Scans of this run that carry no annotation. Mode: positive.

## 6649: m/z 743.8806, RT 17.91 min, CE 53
strong (>30%): 429.720

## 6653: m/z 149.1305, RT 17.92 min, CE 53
strong (>30%): 60.081
medium (5-30%): 58.065 89.060

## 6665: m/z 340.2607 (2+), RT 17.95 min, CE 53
strong (>30%): 100.112 182.154 210.149 227.176 276.728 277.230 340.260 343.307
medium (5-30%): 82.065 83.086 111.044 128.071 163.644 209.165 213.178 331.255 452.360 453.357

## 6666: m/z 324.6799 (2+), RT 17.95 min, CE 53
strong (>30%): 70.065 84.081 110.071 156.077 493.282
medium (5-30%): 68.050 72.081 81.034 82.065 83.061 91.054 98.097 128.071 130.086 146.082 194.119 324.678 494.284

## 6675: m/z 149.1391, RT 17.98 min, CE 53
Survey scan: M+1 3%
strong (>30%): 60.081 149.137
medium (5-30%): 58.065 89.060

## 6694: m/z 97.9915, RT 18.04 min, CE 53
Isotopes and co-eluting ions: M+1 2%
strong (>30%): 56.965

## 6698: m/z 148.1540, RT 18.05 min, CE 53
strong (>30%): 60.081
medium (5-30%): 58.065 89.060

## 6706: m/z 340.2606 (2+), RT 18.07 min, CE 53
strong (>30%): 100.112 210.150 227.176 276.728 277.230 340.260 343.307
medium (5-30%): 83.086 84.081 111.044 128.071 163.644 182.154 209.165 213.179 331.255 452.361 453.355

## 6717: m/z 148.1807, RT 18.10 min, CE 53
strong (>30%): 60.081
medium (5-30%): 58.065 89.060

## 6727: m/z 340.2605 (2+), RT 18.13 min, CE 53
strong (>30%): 100.112 182.154 210.150 227.176 276.728 340.260 343.307
medium (5-30%): 82.065 83.086 111.044 128.071 209.165 213.179 277.230 326.281 331.255 331.757 452.360

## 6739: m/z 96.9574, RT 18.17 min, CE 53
strong (>30%): 56.965

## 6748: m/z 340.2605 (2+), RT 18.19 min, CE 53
strong (>30%): 100.112 182.154 210.150 227.176 276.728 277.230 340.260 343.307
medium (5-30%): 82.065 83.086 111.044 209.165 213.179 326.282 331.255 331.757 452.361 453.356

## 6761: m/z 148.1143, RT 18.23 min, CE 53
strong (>30%): 60.081
medium (5-30%): 58.065 89.060

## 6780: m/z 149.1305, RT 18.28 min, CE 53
strong (>30%): 60.081
medium (5-30%): 58.065 89.060

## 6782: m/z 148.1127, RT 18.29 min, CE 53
strong (>30%): 60.081
medium (5-30%): 58.065 89.060 148.109

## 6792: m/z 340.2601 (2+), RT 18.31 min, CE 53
strong (>30%): 100.112 182.155 210.150 227.176 276.728 277.230 340.260 343.307
medium (5-30%): 82.065 83.086 111.044 128.071 163.644 209.166 213.179 326.280 331.255 452.360

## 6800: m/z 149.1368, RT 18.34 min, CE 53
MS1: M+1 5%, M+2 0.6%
strong (>30%): 60.081 149.137
medium (5-30%): 58.065 89.060

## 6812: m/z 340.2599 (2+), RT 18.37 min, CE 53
strong (>30%): 100.112 182.154 210.150 227.176 276.728 340.260 343.307
medium (5-30%): 82.065 83.086 111.044 128.071 209.165 213.179 277.230 326.281 331.255 452.361 453.352

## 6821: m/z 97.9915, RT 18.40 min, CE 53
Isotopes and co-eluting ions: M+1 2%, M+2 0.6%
strong (>30%): 56.965

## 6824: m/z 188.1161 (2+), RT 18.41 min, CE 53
strong (>30%): 58.065 84.045 84.081 100.592 102.055 117.102 133.597 165.113 183.150
medium (5-30%): 60.081 100.076 130.050 156.108 169.098 170.118 188.116 228.171 246.181

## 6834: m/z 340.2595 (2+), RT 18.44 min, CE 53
strong (>30%): 100.112 182.155 210.150 227.176 276.728 340.260 343.307
medium (5-30%): 82.065 83.086 84.081 111.044 163.644 209.165 213.179 277.230 331.255 452.361 453.357

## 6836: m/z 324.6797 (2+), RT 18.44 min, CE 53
strong (>30%): 84.081 110.071 156.077
medium (5-30%): 56.050 70.065 81.034 83.061 91.054 94.065 130.087 194.118 196.134 308.134 323.161 324.681 326.214 493.281 494.285

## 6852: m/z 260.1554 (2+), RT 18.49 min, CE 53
strong (>30%): 70.065 84.081 251.150
medium (5-30%): 56.965 58.065 96.081 98.096 130.050 130.087 172.943 185.129 185.631 190.954 213.970 218.135 242.144 242.646 251.652

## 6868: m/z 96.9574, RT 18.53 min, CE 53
strong (>30%): 56.965

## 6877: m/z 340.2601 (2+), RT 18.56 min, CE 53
strong (>30%): 100.112 182.154 210.150 227.176 276.728 340.260 343.307
medium (5-30%): 83.086 111.044 128.071 163.644 209.165 213.179 277.230 326.280 331.254 344.310 452.361

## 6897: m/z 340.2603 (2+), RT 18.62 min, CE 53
strong (>30%): 100.112 182.155 210.150 227.176 276.728 277.230 340.260 343.307
medium (5-30%): 82.065 83.086 110.060 111.044 128.071 209.166 213.179 331.255 344.311 452.361

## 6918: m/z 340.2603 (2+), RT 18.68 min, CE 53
strong (>30%): 100.112 182.155 210.150 227.176 276.728 277.230 340.260 343.307
medium (5-30%): 82.065 83.086 111.044 128.071 144.081 209.165 213.179 331.254 344.310 452.361

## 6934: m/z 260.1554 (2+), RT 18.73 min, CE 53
strong (>30%): 70.065 84.081 251.150
medium (5-30%): 56.965 58.065 96.081 172.943 185.129 185.631 190.954 195.960 213.970 218.134 229.155 242.144 242.647 251.652 252.153

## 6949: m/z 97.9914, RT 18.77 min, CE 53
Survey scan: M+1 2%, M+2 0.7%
strong (>30%): 56.965

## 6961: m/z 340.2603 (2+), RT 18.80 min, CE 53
strong (>30%): 100.112 182.154 210.149 227.176 276.728 340.260 343.307
medium (5-30%): 82.065 83.086 110.060 111.044 128.071 209.165 213.179 277.230 331.255 344.310 452.360

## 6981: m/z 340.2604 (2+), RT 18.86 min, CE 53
strong (>30%): 100.112 182.155 210.150 227.176 276.728 277.230 340.260 343.307 452.361
medium (5-30%): 55.055 83.086 110.060 111.044 163.644 209.165 213.179 331.255 331.756

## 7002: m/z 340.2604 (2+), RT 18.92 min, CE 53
strong (>30%): 100.112 182.154 210.150 227.176 276.728 277.230 340.260 343.307
medium (5-30%): 82.065 83.086 84.081 111.044 128.071 209.165 213.179 331.255 344.310 452.361

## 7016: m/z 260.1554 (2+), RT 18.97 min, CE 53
strong (>30%): 70.065 84.081 251.150
medium (5-30%): 56.965 58.065 96.081 185.129 185.631 190.954 195.114 195.959 218.135 229.154 242.144 243.116 251.652
weak (<5%): 213.970 252.153

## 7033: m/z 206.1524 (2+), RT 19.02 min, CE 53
strong (>30%): 206.153
medium (5-30%): 58.065 70.065 73.065 84.081 241.155
weak (<5%): 60.081 67.054 72.081 128.107 130.087 138.092 142.087 164.921 180.952 183.150 184.158 188.092

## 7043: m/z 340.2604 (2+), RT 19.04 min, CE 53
strong (>30%): 100.112 182.154 210.150 227.176 276.728 277.230 340.260 343.307
medium (5-30%): 83.086 110.060 111.044 163.644 209.165 213.179 326.281 331.254 344.311 452.361

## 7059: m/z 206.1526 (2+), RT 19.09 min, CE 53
strong (>30%): 206.153
medium (5-30%): 58.065 70.065 84.081 241.155
weak (<5%): 60.081 67.054 69.034 73.065 128.107 143.154 164.921 180.952 183.150 184.158 184.659 188.093 242.159

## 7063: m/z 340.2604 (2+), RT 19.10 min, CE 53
strong (>30%): 100.112 182.155 210.150 227.176 276.728 340.260 343.307
medium (5-30%): 55.055 83.086 111.044 128.071 163.644 209.166 213.179 277.230 326.281 331.256 452.361

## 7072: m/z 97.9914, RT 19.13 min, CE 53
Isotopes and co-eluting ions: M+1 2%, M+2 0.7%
strong (>30%): 56.965

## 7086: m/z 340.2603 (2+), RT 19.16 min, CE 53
strong (>30%): 100.112 182.154 210.150 227.176 276.728 277.230 340.260 343.307
medium (5-30%): 82.065 83.086 111.044 128.071 163.644 209.166 213.179 326.280 331.255 452.361

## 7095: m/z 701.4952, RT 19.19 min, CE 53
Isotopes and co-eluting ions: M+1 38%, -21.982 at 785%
strong (>30%): 701.494
medium (5-30%): 77.944
weak (<5%): 70.065 77.940 78.055 84.081 130.087 439.979 616.251 657.884

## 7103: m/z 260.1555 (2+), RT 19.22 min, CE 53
strong (>30%): 70.065 84.081 185.129 251.150
medium (5-30%): 58.065 67.055 96.081 99.055 130.087 132.102 185.631 195.113 218.134 224.129 229.155 242.143 243.116 251.652

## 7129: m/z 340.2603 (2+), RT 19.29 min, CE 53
strong (>30%): 100.112 182.154 210.150 227.176 276.728 277.230 340.260 343.307
medium (5-30%): 82.065 83.086 84.081 111.044 128.071 163.644 209.165 213.179 331.255 452.361

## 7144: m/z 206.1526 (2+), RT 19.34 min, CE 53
strong (>30%): 84.081 206.152
medium (5-30%): 58.065 70.065 142.123 188.129 241.155
weak (<5%): 60.081 67.054 73.065 85.084 128.107 130.086 138.092 164.921 170.118 183.150 184.158

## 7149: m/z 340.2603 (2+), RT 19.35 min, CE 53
strong (>30%): 100.112 182.154 210.149 227.176 276.728 340.260 343.307
medium (5-30%): 82.065 83.086 111.044 128.071 163.644 209.165 213.179 277.230 326.280 331.255 452.360

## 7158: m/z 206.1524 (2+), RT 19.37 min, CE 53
strong (>30%): 84.081 206.153
medium (5-30%): 58.065 70.065 142.123 188.129 241.155
weak (<5%): 60.081 67.054 73.065 85.084 128.107 130.087 164.921 170.118 183.150 184.158 187.144

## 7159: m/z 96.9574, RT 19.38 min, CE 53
strong (>30%): 56.965

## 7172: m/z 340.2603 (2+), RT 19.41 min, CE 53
strong (>30%): 100.112 182.154 210.150 227.176 276.728 340.260 343.307
medium (5-30%): 82.065 83.086 84.081 111.044 128.071 209.165 213.178 277.230 331.255 344.310 452.360

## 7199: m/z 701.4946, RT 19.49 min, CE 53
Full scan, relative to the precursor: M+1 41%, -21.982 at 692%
strong (>30%): 701.494
medium (5-30%): 77.944
weak (<5%): 70.065 77.940 78.055 84.081 120.080 339.829 350.091

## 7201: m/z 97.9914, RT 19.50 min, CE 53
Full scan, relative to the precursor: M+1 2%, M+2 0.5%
strong (>30%): 56.965

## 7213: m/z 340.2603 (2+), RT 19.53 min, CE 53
strong (>30%): 100.112 182.154 210.149 227.176 276.728 340.260 343.307
medium (5-30%): 82.065 83.086 84.081 111.044 163.644 209.165 213.178 277.230 326.280 331.255 452.361

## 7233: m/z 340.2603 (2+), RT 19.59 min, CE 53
strong (>30%): 100.112 182.154 210.150 227.176 276.728 277.230 340.260 343.307
medium (5-30%): 55.055 83.086 84.081 111.044 163.644 209.165 213.179 326.281 331.255 452.361

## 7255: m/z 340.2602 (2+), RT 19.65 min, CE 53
strong (>30%): 100.112 182.155 210.150 227.176 276.728 277.230 340.260 343.307
medium (5-30%): 82.065 83.086 84.081 111.044 128.071 163.644 209.165 213.179 331.255 452.360

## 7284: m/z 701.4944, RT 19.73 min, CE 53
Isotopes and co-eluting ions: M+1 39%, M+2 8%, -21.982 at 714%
strong (>30%): 701.495
medium (5-30%): 77.944
weak (<5%): 57.959 70.065 72.081 77.940 78.056 84.081 100.116 181.799 590.019 590.913

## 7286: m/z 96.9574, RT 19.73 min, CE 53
strong (>30%): 56.965

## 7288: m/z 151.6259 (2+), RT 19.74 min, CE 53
strong (>30%): 58.065 59.073 151.626
medium (5-30%): 60.081 84.081 114.128 128.623
weak (<5%): 67.054 70.065 72.081 74.060 108.081 109.076 110.060 132.102 134.060 150.112

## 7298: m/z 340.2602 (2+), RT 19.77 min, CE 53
strong (>30%): 100.112 182.154 210.149 227.176 276.728 277.230 340.260 343.307
medium (5-30%): 82.065 83.086 84.081 111.044 128.071 163.644 209.165 213.179 331.254 452.361

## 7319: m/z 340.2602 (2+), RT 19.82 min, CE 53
strong (>30%): 84.081 100.112 182.154 210.150 227.176 276.728 277.230 340.260 343.307
medium (5-30%): 83.086 111.044 163.644 209.165 212.129 213.179 326.281 331.255 452.360

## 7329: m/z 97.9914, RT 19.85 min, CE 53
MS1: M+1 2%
strong (>30%): 56.965

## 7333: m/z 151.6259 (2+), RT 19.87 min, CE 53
strong (>30%): 58.065 59.073 151.626
medium (5-30%): 60.081 84.081 114.128 128.623
weak (<5%): 60.077 67.054 72.081 74.060 109.076 129.125

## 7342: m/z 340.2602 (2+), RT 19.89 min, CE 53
strong (>30%): 84.081 100.112 210.150 227.176 276.728 277.230 340.260 343.307
medium (5-30%): 83.086 130.087 163.644 182.154 209.165 212.129 213.179 331.255 342.211 452.361

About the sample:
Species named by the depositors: Mus musculus
Mass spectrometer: Thermo Q Exactive Orbitrap
Preparation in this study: Stool homogenized in 50% acetonitrile, extracted with cold methanol containing labelled internal standards; 10 uL injected on HILIC (ZIC-pHILIC) LC-MS, Q Exactive Orbitrap, full scan with polarity switching, 85-1275 m/z; IDEOM processing.
Run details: material: Feces; chromatography: HILIC; Merck SeQuant ZIC-pHILIC (150 x 2.1mm,5um)
Study: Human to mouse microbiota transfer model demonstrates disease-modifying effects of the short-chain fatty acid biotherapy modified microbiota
